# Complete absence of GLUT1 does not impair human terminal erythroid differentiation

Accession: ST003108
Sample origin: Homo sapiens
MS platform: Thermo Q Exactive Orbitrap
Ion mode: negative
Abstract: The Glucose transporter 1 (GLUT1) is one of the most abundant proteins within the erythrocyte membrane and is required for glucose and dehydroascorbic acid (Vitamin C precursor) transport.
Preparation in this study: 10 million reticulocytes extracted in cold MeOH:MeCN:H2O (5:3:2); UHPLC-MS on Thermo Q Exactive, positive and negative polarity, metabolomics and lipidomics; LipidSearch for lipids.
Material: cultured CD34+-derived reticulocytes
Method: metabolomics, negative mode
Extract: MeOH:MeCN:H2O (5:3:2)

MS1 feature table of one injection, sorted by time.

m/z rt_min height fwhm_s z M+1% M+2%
145.0493 1.70 3.5e3 3 - - -
259.1183 1.70 3.2e3 5 - - -
301.1289 1.70 2.4e3 4 - - -
316.8901 1.70 2.4e3 5 - - -
241.1804 1.70 2.1e3 8 - - -
83.0486 1.70 1.8e3 7 - - -
178.0499 1.71 3.5e4 2 - - -
215.1282 1.71 3.4e4 3 - - -
434.1963 1.71 1.5e4 2 - - -
189.1123 1.71 4.2e3 3 - - -
207.0113 1.71 4.3e4 2 - - -
306.0763 1.71 3.9e4 3 1 13 -
183.0037 1.71 3.8e4 2 - - -
231.1232 1.71 3.4e4 2 - - -
391.0046 1.71 3.1e4 2 - - -
421.0362 1.71 2.5e4 2 - - -
159.1014 1.71 2.5e4 4 - - -
443.0181 1.71 2.2e4 2 - - -
183.1016 1.71 1.7e4 4 - - -
255.1136 1.71 1.4e4 3 - - -
229.1341 1.71 1.1e4 3 - - -
243.1235 1.71 1.0e4 4 - - -
287.1499 1.71 9.2e3 3 - - -
141.0907 1.71 5.0e3 10 - - -
148.9484 1.71 4.8e3 16 - - -
328.0587 1.71 3.9e3 4 - - -
273.1707 1.71 3.4e3 4 - - -
110.0232 1.71 2.7e3 9 - - -
163.0601 1.71 2.4e3 5 - - -
208.0608 1.72 4.4e4 3 - - -
167.0190 1.72 4.3e4 3 - - -
164.0705 1.72 3.3e4 3 - - -
214.1441 1.72 3.1e4 2 - - -
177.0910 1.72 2.0e4 2 - - -
167.1066 1.72 1.9e4 2 - - -
209.0941 1.72 1.8e4 2 - - -
213.1126 1.72 1.6e4 3 - - -
166.0498 1.72 1.0e4 3 - - -
255.1230 1.72 7.7e3 5 - - -
257.1392 1.72 7.6e3 6 - - -
237.1124 1.72 6.3e3 3 - - -
329.1143 1.72 6.0e3 2 - - -
118.9251 1.72 5.7e3 5 - - -
271.1550 1.72 5.6e3 7 - - -
165.0546 1.72 5.0e3 3 - - -
158.0891 1.72 4.6e3 8 - - -
205.0862 1.72 4.6e3 3 - - -
168.0186 1.72 4.1e3 3 - - -
297.1338 1.72 3.0e3 3 - - -
139.1115 1.72 2.9e3 4 - - -
195.1018 1.72 2.8e3 3 - - -
203.1280 1.72 2.8e3 3 - - -
730.1782 1.72 2.6e3 14 - - -
111.0437 1.72 2.4e3 4 - - -
269.1025 1.72 2.3e3 4 - - -
229.1439 1.73 5.0e4 2 - - -
115.0750 1.73 2.7e4 3 - - -
227.1283 1.73 2.6e4 3 - - -
211.0969 1.73 2.2e4 4 - - -
191.1068 1.73 2.1e4 3 - - -
187.0966 1.73 1.9e4 7 - - -
301.1654 1.73 1.6e4 2 - - -
233.1210 1.73 1.2e4 2 - - -
168.1019 1.73 1.1e4 2 - - -
185.0809 1.73 9.9e3 20 - - -
269.1392 1.73 9.5e3 6 - - -
174.9907 1.73 9.1e3 24 - - -
297.1704 1.73 9.0e3 2 - - -
127.1114 1.73 8.1e3 5 - - -
283.1548 1.73 7.1e3 3 - - -
225.1127 1.73 6.6e3 4 - - -
341.1602 1.73 6.2e3 6 - - -
285.1704 1.73 5.5e3 5 - - -
179.0704 1.73 5.3e3 5 - - -
299.1498 1.73 5.1e3 4 - - -
309.1706 1.73 4.9e3 4 - - -
99.0072 1.73 3.9e3 11 - - -
209.1176 1.73 3.8e3 4 - - -
271.1184 1.73 3.2e3 5 - - -
113.9247 1.73 2.4e3 6 - - -
123.0073 1.73 2.2e3 10 - - -
173.1172 1.74 4.4e4 4 - - -
225.0071 1.74 4.1e4 2 - - -
239.1285 1.74 1.3e4 3 - - -
335.1012 1.74 8.1e3 4 - - -
149.0595 1.74 7.2e3 4 - - -
195.1381 1.74 5.7e3 4 - - -
183.1380 1.74 5.2e3 5 - - -
359.1713 1.74 4.6e3 3 - - -
226.0063 1.74 4.5e3 3 - - -
138.9091 1.74 4.5e3 8 - - -
94.0282 1.74 2.3e3 7 - - -
187.1330 1.75 3.6e4 4 - - -
228.1599 1.75 3.5e4 2 - - -
219.1020 1.75 2.0e4 2 - - -
247.1368 1.75 9.2e3 3 - - -
76.9683 1.75 8.5e3 3 - - -
193.0896 1.75 6.9e3 3 - - -
127.0750 1.75 3.3e3 8 - - -
185.1173 1.76 5.0e4 6 1 12 -
227.9893 1.76 2.8e4 2 - - -
277.1442 1.76 2.6e4 2 - - -
226.9939 1.76 2.3e4 2 - - -
253.1442 1.76 2.2e4 3 - - -
224.0922 1.76 1.5e4 2 - - -
218.9491 1.76 1.2e4 7 - - -
200.1365 1.76 4.4e3 5 - - -
267.1601 1.76 3.9e3 3 - - -
130.0940 1.76 3.0e3 15 - - -
283.1182 1.76 2.6e3 5 - - -
248.0796 1.77 4.0e4 2 - - -
497.1671 1.77 2.5e4 2 - - -
197.1176 1.77 1.4e4 3 - - -
155.1429 1.77 5.5e3 5 - - -
108.0439 1.77 4.0e3 3 - - -
226.9865 1.77 3.8e3 5 - - -
164.9261 1.77 3.5e3 8 - - -
196.8682 1.77 3.1e3 4 - - -
222.8713 1.77 3.1e3 3 - - -
241.1441 1.77 2.4e4 4 - - -
307.0525 1.77 1.4e4 7 - - -
157.0678 1.77 1.3e4 5 - - -
169.1587 1.77 4.7e3 3 - - -
197.1537 1.77 4.0e3 5 - - -
127.0386 1.77 3.9e3 8 - - -
295.1544 1.77 3.6e3 5 - - -
101.0592 1.77 3.5e3 8 - - -
234.9808 1.77 2.6e3 3 - - -
152.0341 1.77 2.5e3 9 - - -
353.0316 1.78 3.9e4 5 1 16 38
242.0050 1.78 2.3e4 2 - - -
175.0785 1.78 2.3e4 5 - - -
253.1078 1.78 1.9e4 2 - - -
243.1598 1.78 1.7e4 3 - - -
183.0441 1.78 1.6e4 19 - - -
375.0523 1.78 1.5e4 5 - - -
301.1207 1.78 1.4e4 2 - - -
327.1810 1.78 1.2e4 3 - - -
163.0784 1.78 9.8e3 5 - - -
363.0604 1.78 9.6e3 4 - - -
154.9461 1.78 9.6e3 9 - - -
261.1524 1.78 8.5e3 4 - - -
232.9241 1.78 7.7e3 12 - - -
206.8970 1.78 7.3e3 10 - - -
275.1685 1.78 6.9e3 4 - - -
161.0627 1.78 6.7e3 4 - - -
168.0292 1.78 5.7e3 3 - - -
209.0846 1.78 5.6e3 3 - - -
443.0399 1.78 5.4e3 4 - - -
223.1334 1.78 5.0e3 3 - - -
220.9650 1.78 4.7e3 5 - - -
150.0548 1.78 4.2e3 9 - - -
358.9998 1.78 3.9e3 3 - - -
342.9983 1.78 3.6e3 7 - - -
304.9640 1.78 3.3e3 9 - - -
213.0549 1.78 2.9e3 3 - - -
367.0315 1.79 4.8e4 5 1 19 11
583.3597 1.79 4.7e4 2 1 35 -
300.0435 1.79 4.0e4 5 1 15 -
201.1123 1.79 3.7e4 3 - - -
301.0407 1.79 3.7e4 4 - - -
157.0106 1.79 3.0e4 9 - - -
129.0542 1.79 2.6e4 18 - - -
92.9997 1.79 1.6e4 7 - - -
198.0632 1.79 1.6e4 17 - - -
201.1487 1.79 1.5e4 4 - - -
359.0110 1.79 1.1e4 5 - - -
435.0192 1.79 8.6e3 5 - - -
125.0957 1.79 8.3e3 3 - - -
262.9757 1.79 8.0e3 9 - - -
431.2282 1.79 8.0e3 2 - - -
321.0258 1.79 7.3e3 4 - - -
324.0550 1.79 6.5e3 5 - - -
595.0998 1.79 5.4e3 32 - - -
426.9986 1.79 5.2e3 4 - - -
215.1645 1.79 4.9e3 5 - - -
281.1386 1.79 4.1e3 6 - - -
581.1398 1.79 4.0e3 10 - - -
132.9220 1.79 3.4e3 4 - - -
436.9882 1.79 3.3e3 3 - - -
137.0342 1.79 3.3e3 8 - - -
424.9901 1.79 3.1e3 4 - - -
249.1526 1.80 3.5e4 2 - - -
362.9695 1.80 2.2e4 2 - - -
261.0593 1.80 2.1e4 5 - - -
377.0214 1.80 2.1e4 5 1 23 16
104.9523 1.80 2.0e4 9 - - -
116.9709 1.80 1.9e4 7 - - -
141.0155 1.80 1.9e4 7 - - -
185.0597 1.80 1.5e4 16 - - -
162.9669 1.80 1.4e4 8 - - -
381.0471 1.80 1.2e4 4 - - -
329.0466 1.80 1.0e4 6 - - -
103.0385 1.80 9.0e3 10 - - -
503.1080 1.80 8.8e3 5 - - -
375.0403 1.80 7.6e3 7 - - -
380.0505 1.80 7.4e3 5 - - -
154.9949 1.80 7.2e3 8 - - -
109.0392 1.80 7.0e3 21 - - -
376.2256 1.80 6.6e3 6 - - -
269.1008 1.80 6.3e3 2 - - -
118.9292 1.80 5.9e3 7 - - -
397.0341 1.80 5.4e3 5 - - -
88.0024 1.80 5.2e3 14 - - -
161.0444 1.80 4.9e3 11 - - -
190.0136 1.80 4.7e3 11 - - -
101.9793 1.80 4.4e3 8 - - -
152.9380 1.80 4.4e3 7 - - -
321.0683 1.80 4.1e3 5 - - -
125.0593 1.80 4.0e3 12 - - -
108.9004 1.80 3.8e3 6 - - -
343.0624 1.80 3.8e3 4 - - -
313.1478 1.80 3.6e3 3 - - -
457.0009 1.80 3.5e3 4 - - -
289.1839 1.80 3.4e3 4 - - -
309.0497 1.80 3.3e3 4 - - -
447.1337 1.81 4.1e4 1 - - -
283.1104 1.81 3.9e4 1 - - -
267.0724 1.81 3.0e4 6 - - -
321.0804 1.81 2.9e4 5 - - -
92.9264 1.81 2.8e4 9 - - -
161.0991 1.81 2.8e4 9 - - -
146.0234 1.81 2.6e4 7 - - -
297.0361 1.81 2.3e4 6 - - -
115.0385 1.81 2.2e4 17 - - -
172.9568 1.81 2.2e4 13 - - -
94.9235 1.81 2.1e4 9 - - -
101.0228 1.81 1.9e4 16 - - -
76.9685 1.81 1.9e4 6 - - -
276.0536 1.81 1.8e4 6 - - -
743.1390 1.81 1.7e4 15 1 68 -
142.9738 1.81 1.3e4 7 - - -
302.0730 1.81 1.3e4 5 - - -
357.0029 1.81 1.0e4 5 - - -
146.9817 1.81 1.0e4 9 - - -
487.1478 1.81 9.5e3 4 - - -
95.0235 1.81 9.3e3 10 - - -
278.0506 1.81 8.1e3 5 - - -
222.0655 1.81 7.6e3 7 - - -
359.0653 1.81 7.6e3 7 - - -
389.0675 1.81 7.2e3 5 - - -
639.1275 1.81 7.1e3 15 - - -
389.0135 1.81 7.1e3 5 - - -
225.0761 1.81 7.0e3 2 - - -
164.0341 1.81 7.0e3 4 - - -
279.0479 1.81 6.8e3 5 - - -
521.0823 1.81 6.7e3 10 - - -
171.0263 1.81 6.7e3 8 - - -
729.1778 1.81 6.6e3 10 - - -
450.9935 1.81 5.7e3 3 - - -
365.0232 1.81 5.4e3 3 - - -
118.9680 1.81 5.3e3 7 - - -
325.1479 1.81 5.1e3 2 - - -
655.1591 1.81 5.1e3 10 - - -
150.9876 1.81 4.7e3 7 - - -
409.1710 1.81 4.4e3 4 - - -
134.9564 1.81 4.4e3 5 - - -
82.0394 1.81 3.9e3 9 - - -
131.0336 1.81 3.7e3 10 - - -
169.0107 1.81 3.5e3 6 - - -
229.1803 1.81 3.0e3 3 - - -
217.8531 1.81 2.9e3 3 - - -
135.0437 1.82 2.6e4 4 - - -
475.2000 1.82 2.4e4 1 - - -
117.0542 1.82 9.0e3 13 - - -
323.0387 1.82 8.3e3 3 - - -
163.0388 1.82 4.6e3 10 - - -
183.0264 1.82 4.0e3 7 - - -
596.1009 1.82 3.9e3 9 - - -
412.9662 1.82 3.9e4 1 - - -
129.0906 1.82 3.5e4 26 - - -
162.0184 1.82 1.9e4 17 - - -
174.8860 1.82 1.6e4 9 - - -
327.1633 1.82 8.8e3 3 - - -
152.9668 1.82 8.1e3 6 - - -
122.0233 1.82 8.0e3 16 - - -
300.0984 1.82 7.2e3 5 - - -
159.0287 1.82 4.5e3 10 - - -
265.0932 1.82 3.3e3 3 - - -
123.0073 1.82 3.3e3 2 - - -
223.0717 1.83 4.8e4 2 - - -
128.9581 1.83 4.3e4 8 - - -
119.9455 1.83 3.5e4 9 - - -
180.9720 1.83 3.0e4 8 - - -
277.0152 1.83 2.6e4 3 - - -
287.0441 1.83 2.5e4 3 - - -
87.0071 1.83 2.4e4 13 - - -
143.0700 1.83 2.4e4 15 - - -
301.0054 1.83 2.3e4 4 - - -
594.1224 1.83 2.2e4 16 - - -
91.0204 1.83 2.2e4 14 - - -
75.0071 1.83 1.8e4 14 - - -
184.9149 1.83 1.7e4 9 - - -
194.9877 1.83 1.6e4 8 - - -
131.0699 1.83 1.4e4 17 - - -
248.9599 1.83 1.2e4 9 - - -
276.0578 1.83 1.2e4 6 - - -
507.1209 1.83 1.1e4 19 - - -
128.0338 1.83 1.1e4 15 - - -
279.0123 1.83 1.1e4 3 - - -
195.0442 1.83 1.1e4 12 - - -
195.9049 1.83 1.1e4 12 - - -
329.1087 1.83 9.9e3 5 - - -
171.1379 1.83 9.8e3 18 - - -
170.9430 1.83 7.5e3 7 - - -
462.1165 1.83 7.3e3 9 - - -
256.8460 1.83 6.9e3 9 - - -
111.0184 1.83 6.7e3 12 - - -
259.1547 1.83 6.5e3 11 - - -
143.9901 1.83 6.5e3 8 - - -
100.0024 1.83 6.3e3 11 - - -
176.8831 1.83 6.1e3 7 - - -
171.0652 1.83 5.7e3 14 - - -
222.0702 1.83 5.4e3 4 - - -
114.0182 1.83 5.2e3 9 - - -
387.2206 1.83 5.1e3 6 - - -
156.9198 1.83 5.0e3 10 - - -
162.0549 1.83 4.7e3 3 - - -
134.0233 1.83 4.6e3 4 - - -
128.0032 1.83 4.6e3 6 - - -
683.1726 1.83 4.5e3 10 - - -
85.0279 1.83 4.3e3 13 - - -
99.0435 1.83 4.3e3 9 - - -
181.0859 1.83 4.2e3 5 - - -
284.2675 1.83 4.0e3 2 - - -
73.0278 1.83 3.7e3 8 - - -
198.9308 1.83 3.7e3 3 - - -
88.0388 1.83 3.6e3 12 - - -
225.0613 1.84 5.0e4 2 - - -
237.0909 1.84 4.3e4 14 - - -
129.9743 1.84 3.6e4 8 - - -
201.9052 1.84 2.2e4 8 - - -
297.0649 1.84 1.4e4 7 - - -
150.0078 1.84 1.4e4 2 - - -
325.1655 1.84 1.2e4 3 - - -
121.9425 1.84 1.2e4 9 - - -
213.0424 1.84 1.1e4 2 - - -
74.9892 1.84 1.0e4 4 - - -
174.0008 1.84 1.0e4 9 - - -
470.3481 1.84 8.9e3 7 - - -
233.0276 1.84 7.9e3 2 - - -
151.0051 1.84 7.9e3 3 - - -
117.0178 1.84 7.0e3 10 - - -
746.1380 1.84 4.3e3 10 - - -
369.2100 1.84 4.2e3 6 - - -
538.3358 1.84 4.0e3 2 - - -
323.2202 1.84 3.7e3 5 - - -
225.0070 1.85 4.6e4 4 - - -
315.1812 1.85 4.3e4 3 - - -
295.1370 1.85 3.6e4 3 - - -
247.1698 1.85 1.5e4 2 - - -
300.0253 1.85 1.0e4 4 - - -
301.0230 1.85 6.7e3 2 - - -
142.0496 1.85 4.9e3 10 - - -
193.0861 1.85 4.6e3 7 - - -
299.0262 1.86 4.8e4 4 - - -
243.0353 1.86 2.6e4 3 - - -
283.1371 1.86 2.1e4 2 - - -
446.2283 1.86 6.2e3 7 - - -
226.0065 1.86 5.9e3 3 - - -
385.2050 1.86 4.2e3 9 - - -
136.0390 1.87 3.6e4 2 - - -
201.1487 1.87 3.4e4 3 - - -
281.2483 1.87 3.3e4 9 1 24 -
608.3179 1.87 3.2e4 4 1 28 -
271.1087 1.87 2.9e4 2 - - -
480.3089 1.87 2.8e4 5 - - -
376.1398 1.87 2.5e4 2 - - -
267.1600 1.87 2.3e4 4 - - -
205.1064 1.87 2.1e4 10 - - -
182.9875 1.87 2.0e4 5 - - -
349.2037 1.87 1.4e4 6 - - -
281.1755 1.87 1.4e4 5 - - -
335.0210 1.87 1.3e4 5 - - -
155.0701 1.87 1.1e4 10 - - -
622.3336 1.87 1.1e4 3 - - -
598.2890 1.87 9.1e3 2 - - -
173.0807 1.87 7.2e3 19 - - -
337.0175 1.87 6.0e3 7 - - -
153.0908 1.87 5.5e3 15 - - -
309.1528 1.88 4.0e4 3 - - -
530.3012 1.88 3.9e4 3 1 41 30
554.3458 1.88 3.7e4 3 1 31 -
221.1209 1.88 3.5e4 6 - - -
277.1842 1.88 2.7e4 3 - - -
151.1115 1.88 2.6e4 2 - - -
253.0929 1.88 2.0e4 9 - - -
167.1065 1.88 1.9e4 3 - - -
195.1017 1.88 1.7e4 2 - - -
263.1284 1.88 1.4e4 2 - - -
612.2606 1.88 1.3e4 3 - - -
204.1101 1.88 6.8e3 8 - - -
624.2920 1.88 6.3e3 3 - - -
350.1250 1.88 4.9e4 1 - - -
397.0777 1.88 4.8e4 2 - - -
355.1113 1.88 4.3e4 2 - - -
382.1300 1.88 4.2e4 2 - - -
283.1033 1.88 3.7e4 8 - - -
365.0728 1.88 3.5e4 1 - - -
339.1808 1.88 3.2e4 1 - - -
